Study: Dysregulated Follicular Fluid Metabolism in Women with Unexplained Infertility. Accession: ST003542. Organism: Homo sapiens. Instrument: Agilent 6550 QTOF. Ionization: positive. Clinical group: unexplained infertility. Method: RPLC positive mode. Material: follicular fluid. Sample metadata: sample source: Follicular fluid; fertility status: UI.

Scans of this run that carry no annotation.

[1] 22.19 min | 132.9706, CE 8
> 60 %: 106.0051 / 117.0649 / 104.0452
25–60 %: 118.0480

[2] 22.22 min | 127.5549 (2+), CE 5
> 60 %: 129.1000 / 130.0817
25–60 %: 111.0400 / 130.1581

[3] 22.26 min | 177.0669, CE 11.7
> 60 %: 119.0261
25–60 %: 101.0161
5–25 %: 121.0224 / 107.0421 / 102.0119 / 117.9908 / 118.9890 / 120.0266
≤ 5 %: 160.0521 / 116.9928

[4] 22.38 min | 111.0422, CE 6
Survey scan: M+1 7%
> 60 %: 111.0419
5–25 %: 111.0799
≤ 5 %: 110.0586

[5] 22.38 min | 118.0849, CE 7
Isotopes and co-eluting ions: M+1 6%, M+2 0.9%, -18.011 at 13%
> 60 %: 118.0846
≤ 5 %: 101.0154

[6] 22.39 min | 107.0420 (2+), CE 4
> 60 %: 111.0436

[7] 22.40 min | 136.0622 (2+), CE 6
> 60 %: 136.0592
25–60 %: 111.0403 / 119.0256 / 107.0861
5–25 %: 107.0470 / 137.7482 / 119.0817 / 138.1329 / 107.0975

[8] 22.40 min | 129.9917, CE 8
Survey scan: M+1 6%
> 60 %: 112.9643
25–60 %: 112.1089 / 129.9914
5–25 %: 104.0453 / 103.9529

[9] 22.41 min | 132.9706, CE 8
> 60 %: 113.9679 / 109.0091 / 132.9717
5–25 %: 126.9607

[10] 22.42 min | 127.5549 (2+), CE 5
> 60 %: 110.9710 / 111.0416
25–60 %: 107.5445 / 130.5050
5–25 %: 130.1597 / 110.9953

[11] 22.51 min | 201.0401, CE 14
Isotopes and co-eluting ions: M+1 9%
> 60 %: 142.9990
25–60 %: 115.9765 / 114.9827 / 143.0229 / 127.0214 / 100.0318
5–25 %: 144.0231 / 123.0134 / 100.9402 / 160.0347

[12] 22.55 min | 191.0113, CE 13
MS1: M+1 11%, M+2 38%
> 60 %: 132.9699
25–60 %: 101.0143 / 133.0412 / 135.0396 / 116.9932
5–25 %: 100.0211 / 122.0037 / 148.9417 / 105.0280 / 131.9276
